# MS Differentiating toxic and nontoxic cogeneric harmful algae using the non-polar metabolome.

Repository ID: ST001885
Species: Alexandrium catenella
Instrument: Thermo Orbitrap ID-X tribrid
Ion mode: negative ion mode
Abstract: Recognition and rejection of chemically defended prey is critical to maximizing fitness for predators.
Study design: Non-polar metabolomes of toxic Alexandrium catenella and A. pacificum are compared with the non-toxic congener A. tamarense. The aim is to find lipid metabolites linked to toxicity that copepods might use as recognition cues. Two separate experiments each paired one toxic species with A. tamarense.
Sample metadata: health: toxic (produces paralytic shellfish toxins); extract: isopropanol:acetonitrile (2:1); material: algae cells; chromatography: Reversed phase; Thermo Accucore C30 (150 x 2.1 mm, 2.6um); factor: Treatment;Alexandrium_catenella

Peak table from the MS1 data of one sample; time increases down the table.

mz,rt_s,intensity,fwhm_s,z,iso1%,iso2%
1571.055,248,2.1e5,4,1,100,62
814.524,248,1.2e5,3,-,-,-
817.548,248,1.1e5,5,1,63,-
811.512,248,9.6e4,8,-,-,-
745.482,248,8.0e4,7,-,-,-
999.534,249,1.5e5,6,-,-,-
1230.983,249,1.1e5,3,-,-,-
1059.592,249,1.0e5,3,1,77,-
889.529,249,8.6e4,4,-,-,-
1342.003,249,8.3e4,3,1,80,-
893.545,249,1.2e5,5,1,30,-
887.518,249,1.1e5,4,-,-,-
678.456,249,1.0e5,4,-,-,-
632.451,249,9.3e4,6,-,-,-
825.546,250,3.2e5,4,-,-,-
936.515,250,2.8e5,5,1,56,29
776.532,250,2.1e5,5,1,62,-
1600.078,250,2.0e5,3,1,78,52
1125.714,250,1.8e5,4,1,55,-
880.550,250,9.4e4,6,1,67,-
1597.070,250,8.0e4,3,1,98,92
939.534,250,7.9e4,6,-,-,-
958.512,250,1.0e5,9,1,55,-
856.511,250,7.6e4,4,-,-,-
812.509,251,3.7e5,4,1,47,22
158.978,251,1.2e5,3,-,-,-
817.567,251,8.2e4,5,-,-,-
728.507,252,2.8e5,5,1,35,-
861.560,252,2.2e5,7,1,43,-
220.984,252,8.3e4,40,-,-,-
852.585,252,8.3e4,5,-,-,-
715.039,252,7.2e4,21,-,-,-
665.511,252,1.0e5,8,-,-,-
823.499,252,9.6e4,9,-,-,-
368.999,252,8.7e4,29,-,-,-
1178.831,252,7.9e4,3,-,-,-
838.569,253,4.0e5,4,1,45,-
499.020,253,7.4e4,18,-,-,-
952.546,253,7.0e4,3,-,-,-
764.568,253,2.7e5,4,1,43,-
724.573,253,2.5e5,4,1,49,-
946.549,253,1.2e5,5,1,61,-
906.556,253,1.0e5,6,1,49,-
714.544,253,7.4e4,4,-,-,-
800.545,254,3.5e5,4,1,57,30
908.611,254,2.4e5,4,1,49,-
924.552,254,1.6e5,4,1,68,-
792.561,254,1.4e5,4,1,68,-
838.551,254,1.4e5,4,-,-,-
813.491,254,1.3e5,4,-,-,-
833.619,254,7.6e4,5,-,-,-
1179.834,254,7.5e4,3,-,-,-
620.489,254,2.5e5,4,1,42,-
688.477,254,1.2e5,4,-,-,-
1232.720,254,8.6e4,3,-,-,-
419.032,255,1.1e5,14,-,-,-
770.579,255,7.8e4,3,-,-,-
846.610,255,2.2e5,4,1,69,-
832.616,255,1.5e5,4,-,-,-
819.484,255,1.1e5,5,1,56,-
834.541,255,1.1e5,6,-,-,-
1050.520,255,1.0e5,4,1,88,-
405.071,255,9.0e4,7,-,-,-
451.002,255,8.8e4,14,-,-,-
485.005,255,7.3e4,23,-,-,-
751.496,256,3.8e5,4,1,48,17
675.465,256,3.1e5,4,1,44,25
787.514,256,3.0e5,4,-,-,-
917.544,256,1.9e5,8,1,62,-
383.353,256,1.9e5,12,-,-,-
828.621,256,1.8e5,4,1,62,-
758.579,256,1.6e5,4,1,57,-
711.484,256,1.5e5,4,-,-,-
821.467,256,1.3e5,6,1,71,-
750.500,256,1.2e5,5,-,-,-
743.452,256,1.2e5,5,-,-,-
814.532,256,8.0e4,4,-,-,-
547.022,256,7.8e4,39,-,-,-
403.001,256,7.7e4,34,-,-,-
209.004,256,7.5e4,49,-,-,-
674.468,256,7.4e4,4,-,-,-
707.489,256,7.1e4,4,-,-,-
911.520,257,2.1e5,5,1,62,-
609.484,257,1.2e5,6,-,-,-
933.517,257,1.1e5,4,-,-,-
1058.579,257,1.1e5,5,-,-,-
1057.576,257,9.5e4,4,-,-,-
789.510,257,8.9e4,4,-,-,-
697.048,257,7.2e4,16,-,-,-
1041.545,258,8.2e4,8,-,-,-
1241.724,258,7.7e4,6,1,103,-
922.551,258,2.9e5,4,1,55,-
806.542,258,2.4e5,4,1,58,-
1355.720,258,2.4e5,5,1,81,29
968.541,258,2.1e5,3,1,48,-
849.514,258,1.2e5,11,1,63,-
844.535,258,1.1e5,4,-,-,-
479.091,258,8.7e4,19,-,-,-
610.505,258,8.0e4,7,-,-,-
1121.334,258,7.6e4,4,-,-,-
620.450,258,7.1e4,4,-,-,-
663.495,259,2.4e5,4,1,45,-
758.488,259,9.6e4,5,-,-,-
1065.635,259,9.6e4,3,-,-,-
369.035,259,9.3e4,17,-,-,-
874.530,259,8.8e4,3,1,78,-
561.036,259,7.9e4,21,-,-,-
866.600,259,1.8e5,4,1,48,-
769.547,259,1.3e5,4,1,53,-
681.542,259,1.2e5,6,1,41,-
664.516,259,9.6e4,5,1,36,-
611.452,259,7.5e4,7,-,-,-
767.504,260,2.0e5,5,1,40,-
699.516,260,1.5e5,5,1,58,-
527.016,260,8.3e4,10,-,-,-
353.004,260,8.3e4,36,-,-,-
891.546,260,7.8e4,4,1,74,-
383.014,260,7.6e4,50,-,-,-
415.001,260,7.6e4,29,-,-,-
823.558,260,3.8e5,4,1,53,15
755.532,260,1.2e5,5,1,49,-
452.998,260,8.2e4,19,-,-,-
758.615,260,7.1e4,2,-,-,-
793.468,261,3.9e5,4,1,56,-
212.911,261,1.2e5,15,-,-,-
714.508,261,1.2e5,6,-,-,-
433.012,261,8.5e4,18,-,-,-
418.996,261,8.2e4,35,-,-,-
176.998,261,8.2e4,33,-,-,-
579.027,261,8.0e4,25,-,-,-
322.993,261,7.5e4,19,-,-,-
816.563,262,8.3e4,4,-,-,-
669.462,262,7.8e4,2,-,-,-
869.500,262,2.4e5,4,1,52,-
345.104,262,2.1e5,16,-,-,-
933.539,262,1.8e5,5,1,67,-
633.485,262,1.6e5,6,-,-,-
839.510,262,1.1e5,3,1,51,-
483.045,262,8.0e4,6,-,-,-
868.503,262,7.1e4,3,-,-,-
351.008,263,9.5e4,17,-,-,-
749.473,263,9.0e4,3,-,-,-
706.537,263,8.7e4,7,-,-,-
341.145,263,8.0e4,29,-,-,-
299.099,263,4.1e5,18,-,-,-
916.583,263,3.5e5,4,1,49,-
725.532,263,2.1e5,5,1,37,-
743.532,263,1.9e5,5,1,69,-
248.961,263,1.5e5,6,-,-,-
852.584,263,1.1e5,4,1,57,-
525.454,263,9.1e4,5,-,-,-
849.535,263,8.8e4,5,1,67,-
774.495,263,8.5e4,4,1,75,-
483.454,263,8.4e4,5,-,-,-
836.581,264,2.6e5,5,1,65,-
719.452,264,2.5e5,4,1,56,-
1000.537,264,8.7e4,11,-,-,-
553.494,264,4.0e5,4,1,28,-
564.463,264,2.6e5,4,-,-,-
1167.987,264,1.3e5,3,1,78,-
821.534,264,8.8e4,3,-,-,-
981.487,264,8.3e4,3,1,64,-
660.501,265,3.2e5,4,1,35,42
876.551,265,2.2e5,6,1,71,-
1027.566,265,2.1e5,4,1,63,-
784.496,265,8.6e4,3,-,-,-
772.522,265,2.2e5,4,-,-,-
1185.994,265,2.2e5,3,1,66,-
589.495,265,1.4e5,5,-,-,-
676.492,265,1.3e5,4,-,-,-
770.480,265,1.2e5,3,-,-,-
173.435,265,1.2e5,6,-,-,-
997.519,265,1.0e5,3,-,-,-
703.552,265,9.9e4,2,-,-,-
659.505,265,8.4e4,3,-,-,-
200.859,265,8.0e4,8,-,-,-
581.022,265,7.7e4,35,-,-,-
642.490,265,7.1e4,6,-,-,-
915.546,266,1.7e5,7,1,53,-
750.527,266,1.2e5,8,-,-,-
348.992,266,7.4e4,10,-,-,-
850.568,266,7.0e4,13,-,-,-
985.519,267,3.8e5,7,1,75,28
883.493,267,1.2e5,6,1,44,-
774.479,267,1.1e5,7,1,61,-
731.522,267,1.0e5,8,-,-,-
435.007,267,8.6e4,18,-,-,-
910.590,267,7.3e4,4,-,-,-
767.532,267,1.7e5,5,1,51,-
636.277,267,1.2e5,5,1,43,-
173.435,267,1.1e5,20,-,-,-
724.402,267,8.3e4,5,-,-,-
280.986,267,7.2e4,49,-,-,-
815.506,268,4.2e5,6,1,47,15
746.488,268,3.1e5,7,1,41,-
408.991,268,7.8e4,29,-,-,-
689.511,268,2.1e5,4,1,62,-
1213.984,268,1.9e5,4,1,121,37
837.529,269,3.1e5,3,1,49,36
688.425,269,2.5e5,3,1,29,-
